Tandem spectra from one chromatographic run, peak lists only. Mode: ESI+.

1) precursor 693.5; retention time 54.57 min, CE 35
327.2 [38] / 363.3 [100] / 364.4 [23] / 596.6 [28] / 620.3 [19] / 649.1 [73] / 663.4 [33] / 675.6 [79] / 676.6 [42] / 677.6 [61]

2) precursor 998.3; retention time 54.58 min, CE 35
431.7 [15] / 679.2 [16] / 715.5 [22] / 815.6 [26] / 940.5 [15] / 961.7 [16] / 962.7 [19] / 964.2 [100] / 964.9 [27] / 981.9 [32]

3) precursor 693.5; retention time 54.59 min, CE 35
577.6 [54] / 631.6 [21] / 633.6 [19] / 647.5 [21] / 649.2 [24] / 657.5 [31] / 663.4 [21] / 674.4 [53] / 675.5 [100] / 691.7 [19]

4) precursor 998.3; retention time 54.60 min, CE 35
429.2 [41] / 503.0 [46] / 744.7 [29] / 909.5 [25] / 939.8 [64] / 959.7 [46] / 960.8 [42] / 962.3 [100] / 963.0 [30] / 979.6 [72]

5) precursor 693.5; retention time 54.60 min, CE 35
327.3 [28] / 363.4 [91] / 595.5 [25] / 596.7 [26] / 634.6 [32] / 649.3 [67] / 663.2 [21] / 675.7 [100] / 676.7 [82] / 677.5 [33]

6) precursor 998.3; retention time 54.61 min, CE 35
429.1 [48] / 503.9 [36] / 739.4 [36] / 767.8 [40] / 913.8 [64] / 937.7 [37] / 938.6 [59] / 960.9 [47] / 963.6 [100] / 981.0 [77]

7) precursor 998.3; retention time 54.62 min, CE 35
428.6 [32] / 633.6 [25] / 716.3 [34] / 939.7 [38] / 943.3 [28] / 964.1 [100] / 964.8 [98] / 968.8 [36] / 981.7 [55] / 982.6 [46]

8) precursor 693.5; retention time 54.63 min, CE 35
363.4 [24] / 576.5 [39] / 577.6 [37] / 631.5 [23] / 657.3 [24] / 673.6 [37] / 674.3 [58] / 675.5 [100] / 676.5 [25] / 677.6 [39]

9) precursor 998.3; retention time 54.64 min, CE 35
429.3 [26] / 502.9 [42] / 719.4 [30] / 912.3 [26] / 952.4 [26] / 959.5 [31] / 961.2 [32] / 962.2 [47] / 962.8 [43] / 979.8 [100]

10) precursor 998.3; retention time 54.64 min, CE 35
391.2 [26] / 429.1 [25] / 755.3 [21] / 771.8 [24] / 852.6 [28] / 911.5 [23] / 913.3 [30] / 960.9 [33] / 962.4 [55] / 963.6 [100]

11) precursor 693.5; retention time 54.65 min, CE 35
327.1 [71] / 363.3 [100] / 364.4 [44] / 595.3 [19] / 633.8 [20] / 649.4 [47] / 663.6 [33] / 675.5 [91] / 676.5 [53] / 677.6 [32]

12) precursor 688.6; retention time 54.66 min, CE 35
431.1 [31] / 573.5 [37] / 590.6 [44] / 625.6 [33] / 627.7 [32] / 628.7 [29] / 629.7 [28] / 653.5 [69] / 669.6 [72] / 670.7 [100]

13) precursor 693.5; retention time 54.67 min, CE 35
363.3 [21] / 577.6 [31] / 649.4 [15] / 657.1 [20] / 663.4 [12] / 673.3 [14] / 674.3 [33] / 675.3 [100] / 676.6 [14] / 677.6 [13]

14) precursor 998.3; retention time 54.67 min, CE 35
428.9 [53] / 502.9 [37] / 863.5 [46] / 897.8 [41] / 938.0 [71] / 939.5 [28] / 961.5 [53] / 962.2 [100] / 963.5 [46] / 980.3 [41]

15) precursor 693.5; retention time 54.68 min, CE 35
327.4 [21] / 363.4 [100] / 437.3 [29] / 595.6 [21] / 631.3 [24] / 648.3 [24] / 663.6 [45] / 675.5 [66] / 676.6 [46] / 677.6 [41]

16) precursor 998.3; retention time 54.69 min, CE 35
714.6 [30] / 778.8 [22] / 839.9 [21] / 880.8 [23] / 941.7 [32] / 953.9 [25] / 960.9 [23] / 963.0 [100] / 966.8 [20] / 981.1 [22]

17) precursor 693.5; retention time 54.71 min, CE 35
363.4 [43] / 463.6 [45] / 577.6 [76] / 631.6 [39] / 647.4 [38] / 649.3 [48] / 674.1 [42] / 674.8 [100] / 675.6 [40] / 677.6 [45]

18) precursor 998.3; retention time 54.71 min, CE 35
429.0 [100] / 445.2 [60] / 503.1 [68] / 522.0 [49] / 937.8 [81] / 939.2 [73] / 951.6 [75] / 961.1 [66] / 962.1 [89] / 981.0 [46]

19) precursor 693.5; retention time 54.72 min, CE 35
327.4 [23] / 363.4 [100] / 364.3 [28] / 595.7 [34] / 596.5 [21] / 649.4 [31] / 663.4 [39] / 675.6 [80] / 676.7 [43] / 677.6 [31]

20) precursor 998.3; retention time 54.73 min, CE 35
743.7 [33] / 897.3 [28] / 924.3 [26] / 939.0 [22] / 940.7 [29] / 954.7 [24] / 962.7 [34] / 963.7 [100] / 981.0 [28] / 982.0 [40]

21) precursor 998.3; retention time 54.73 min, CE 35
505.1 [33] / 705.8 [44] / 837.8 [37] / 925.7 [39] / 939.0 [36] / 940.0 [43] / 941.7 [45] / 964.0 [100] / 981.8 [82] / 982.9 [53]

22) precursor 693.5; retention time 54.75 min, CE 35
363.5 [25] / 573.4 [19] / 577.4 [63] / 649.2 [18] / 657.6 [39] / 663.4 [24] / 673.6 [35] / 674.8 [100] / 675.6 [42] / 676.7 [38]

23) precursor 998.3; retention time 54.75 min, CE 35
309.2 [41] / 429.0 [81] / 689.4 [50] / 869.0 [43] / 937.8 [63] / 938.9 [44] / 939.7 [51] / 961.8 [44] / 962.7 [83] / 979.7 [100]

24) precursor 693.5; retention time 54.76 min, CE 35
327.3 [47] / 363.4 [100] / 364.5 [26] / 489.6 [18] / 595.7 [31] / 649.3 [39] / 663.4 [30] / 675.7 [92] / 676.6 [22] / 677.7 [23]

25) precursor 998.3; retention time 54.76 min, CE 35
355.3 [40] / 794.9 [44] / 801.9 [44] / 853.5 [35] / 863.5 [38] / 955.5 [35] / 962.6 [36] / 963.7 [100] / 980.5 [57] / 982.0 [43]

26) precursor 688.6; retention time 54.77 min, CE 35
359.4 [33] / 573.6 [31] / 590.5 [35] / 625.3 [42] / 630.7 [33] / 643.2 [36] / 653.5 [100] / 669.7 [79] / 670.7 [61] / 671.6 [56]

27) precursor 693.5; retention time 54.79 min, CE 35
327.2 [25] / 363.2 [22] / 577.7 [51] / 657.0 [22] / 663.3 [47] / 673.9 [48] / 674.6 [26] / 675.3 [100] / 676.5 [22] / 691.6 [20]

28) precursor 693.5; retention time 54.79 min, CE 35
311.4 [23] / 327.2 [61] / 363.4 [65] / 364.2 [22] / 465.6 [27] / 595.5 [29] / 663.5 [28] / 675.5 [100] / 676.5 [55] / 677.6 [24]

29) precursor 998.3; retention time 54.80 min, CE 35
428.9 [54] / 742.5 [47] / 755.8 [49] / 841.1 [60] / 952.7 [70] / 953.7 [59] / 962.3 [53] / 963.4 [100] / 964.0 [69] / 981.7 [67]

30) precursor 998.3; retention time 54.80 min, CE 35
341.2 [28] / 603.3 [22] / 764.5 [21] / 821.8 [27] / 892.3 [28] / 959.4 [44] / 960.1 [30] / 961.4 [27] / 962.6 [100] / 979.7 [26]

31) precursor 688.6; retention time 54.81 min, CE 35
433.2 [27] / 590.6 [41] / 628.8 [37] / 629.6 [66] / 630.6 [27] / 643.6 [27] / 653.5 [100] / 669.7 [78] / 670.7 [88] / 671.6 [39]

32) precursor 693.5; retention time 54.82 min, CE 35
576.5 [52] / 577.6 [100] / 631.6 [37] / 657.2 [44] / 663.3 [45] / 674.1 [82] / 674.9 [68] / 675.6 [67] / 676.6 [38] / 677.5 [36]

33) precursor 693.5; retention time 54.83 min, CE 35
311.4 [22] / 327.3 [39] / 363.4 [100] / 364.3 [50] / 596.5 [25] / 606.2 [21] / 663.5 [36] / 675.6 [83] / 676.6 [49] / 677.5 [35]

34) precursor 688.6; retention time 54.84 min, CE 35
359.3 [14] / 590.5 [49] / 614.7 [16] / 625.5 [16] / 628.6 [22] / 629.6 [45] / 653.3 [69] / 669.7 [19] / 670.7 [100] / 671.5 [45]

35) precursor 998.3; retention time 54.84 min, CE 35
341.1 [58] / 429.1 [52] / 675.1 [55] / 767.6 [50] / 888.2 [79] / 938.0 [71] / 951.9 [93] / 961.6 [100] / 962.7 [92] / 979.7 [53]

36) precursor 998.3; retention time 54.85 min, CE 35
557.8 [10] / 844.7 [14] / 856.3 [13] / 870.4 [12] / 913.7 [30] / 951.9 [10] / 953.1 [16] / 963.4 [100] / 981.0 [21] / 981.8 [13]

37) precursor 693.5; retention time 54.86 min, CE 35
363.4 [32] / 561.4 [19] / 577.6 [39] / 595.6 [24] / 619.6 [19] / 663.3 [36] / 674.2 [40] / 675.2 [100] / 676.4 [35] / 677.7 [32]

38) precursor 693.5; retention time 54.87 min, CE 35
327.2 [46] / 363.4 [100] / 364.4 [36] / 437.5 [29] / 521.4 [26] / 595.6 [27] / 634.6 [38] / 663.6 [59] / 675.7 [66] / 677.1 [56]

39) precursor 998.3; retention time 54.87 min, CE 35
445.1 [69] / 577.6 [51] / 893.7 [50] / 937.8 [66] / 951.8 [50] / 959.8 [57] / 961.2 [57] / 962.1 [100] / 962.9 [60] / 980.0 [49]

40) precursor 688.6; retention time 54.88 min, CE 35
573.4 [37] / 590.4 [100] / 625.8 [47] / 627.8 [36] / 628.7 [46] / 629.8 [93] / 653.5 [88] / 669.6 [43] / 670.7 [78] / 671.5 [87]

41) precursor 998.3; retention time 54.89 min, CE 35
355.2 [30] / 816.3 [18] / 880.6 [16] / 898.8 [17] / 913.2 [19] / 939.0 [21] / 960.8 [60] / 962.0 [24] / 963.6 [100] / 980.7 [33]

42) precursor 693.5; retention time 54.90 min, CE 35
363.3 [31] / 576.5 [31] / 577.5 [46] / 631.7 [26] / 657.5 [31] / 663.4 [29] / 673.5 [38] / 675.4 [100] / 676.4 [35] / 677.5 [30]

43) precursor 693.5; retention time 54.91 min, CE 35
327.3 [35] / 363.4 [100] / 364.4 [23] / 465.5 [20] / 505.3 [28] / 595.7 [29] / 649.4 [23] / 663.4 [52] / 675.5 [75] / 676.7 [56]

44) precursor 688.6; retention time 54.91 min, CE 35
359.5 [28] / 590.5 [69] / 625.5 [43] / 628.7 [67] / 629.7 [42] / 630.6 [57] / 653.6 [82] / 669.5 [41] / 670.6 [100] / 671.5 [68]

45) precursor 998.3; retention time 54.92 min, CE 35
429.2 [39] / 581.5 [24] / 742.7 [25] / 810.1 [30] / 923.1 [25] / 938.0 [32] / 940.0 [56] / 960.0 [28] / 962.1 [100] / 980.0 [59]

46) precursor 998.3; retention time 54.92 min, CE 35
429.0 [28] / 430.3 [21] / 503.3 [18] / 545.7 [26] / 716.8 [19] / 910.6 [24] / 954.8 [19] / 960.7 [36] / 963.5 [100] / 981.5 [42]

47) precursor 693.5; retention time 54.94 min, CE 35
363.4 [22] / 577.1 [35] / 577.8 [25] / 633.6 [24] / 657.1 [21] / 663.5 [48] / 673.9 [56] / 675.0 [100] / 675.8 [65] / 677.7 [23]

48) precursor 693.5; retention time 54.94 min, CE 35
327.3 [23] / 363.4 [100] / 364.4 [15] / 465.6 [13] / 595.0 [13] / 596.6 [22] / 649.5 [22] / 663.3 [16] / 675.7 [42] / 676.8 [49]

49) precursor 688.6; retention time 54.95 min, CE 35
433.2 [24] / 600.9 [25] / 625.5 [25] / 627.6 [29] / 629.5 [80] / 630.7 [23] / 653.5 [82] / 669.7 [56] / 670.6 [100] / 671.5 [28]

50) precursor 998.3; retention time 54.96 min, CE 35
341.1 [33] / 355.1 [18] / 429.2 [63] / 503.1 [19] / 520.2 [17] / 938.9 [24] / 952.1 [34] / 961.4 [19] / 962.6 [100] / 979.8 [67]

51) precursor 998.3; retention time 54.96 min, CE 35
841.6 [31] / 910.6 [32] / 939.8 [39] / 956.7 [31] / 960.8 [57] / 962.0 [32] / 963.1 [66] / 963.8 [100] / 980.7 [45] / 981.7 [34]

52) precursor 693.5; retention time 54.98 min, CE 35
577.0 [43] / 577.7 [25] / 609.4 [33] / 631.8 [24] / 663.4 [100] / 673.7 [45] / 674.8 [69] / 675.6 [92] / 677.4 [45] / 691.6 [27]

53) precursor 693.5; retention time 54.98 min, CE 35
309.4 [34] / 339.4 [28] / 363.5 [100] / 595.6 [28] / 649.6 [49] / 662.9 [43] / 663.6 [89] / 675.9 [39] / 676.5 [90] / 677.7 [30]

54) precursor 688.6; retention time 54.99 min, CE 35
359.0 [31] / 573.5 [32] / 590.4 [32] / 629.5 [48] / 630.8 [23] / 653.5 [100] / 656.4 [23] / 669.8 [29] / 670.7 [50] / 671.3 [32]

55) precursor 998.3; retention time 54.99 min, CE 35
713.8 [47] / 867.7 [46] / 937.7 [55] / 939.9 [89] / 952.0 [53] / 959.8 [100] / 962.0 [72] / 962.8 [65] / 979.8 [65] / 998.1 [56]

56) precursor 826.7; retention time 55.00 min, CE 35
696.5 [7] / 741.6 [36] / 763.4 [100] / 764.4 [7] / 766.1 [7] / 767.7 [12] / 768.6 [12] / 807.7 [7] / 808.6 [44] / 809.6 [20]

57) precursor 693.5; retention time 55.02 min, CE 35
327.4 [17] / 363.4 [29] / 577.6 [47] / 649.5 [17] / 657.1 [21] / 663.4 [67] / 674.2 [45] / 675.4 [100] / 676.4 [25] / 677.4 [24]

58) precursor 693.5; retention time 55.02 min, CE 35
327.2 [30] / 363.3 [77] / 364.5 [29] / 595.8 [24] / 634.7 [29] / 662.7 [21] / 663.5 [100] / 675.6 [31] / 676.6 [71] / 677.5 [53]

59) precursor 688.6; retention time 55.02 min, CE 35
573.6 [26] / 590.6 [75] / 625.5 [31] / 626.7 [24] / 629.7 [53] / 642.7 [37] / 653.7 [100] / 669.5 [36] / 670.7 [95] / 671.4 [46]

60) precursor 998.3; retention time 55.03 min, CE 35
428.9 [37] / 503.0 [54] / 565.6 [35] / 769.5 [47] / 851.9 [40] / 937.9 [85] / 962.0 [56] / 962.8 [48] / 979.6 [73] / 980.9 [100]

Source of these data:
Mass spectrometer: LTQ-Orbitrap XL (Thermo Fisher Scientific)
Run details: blank injection
Dataset: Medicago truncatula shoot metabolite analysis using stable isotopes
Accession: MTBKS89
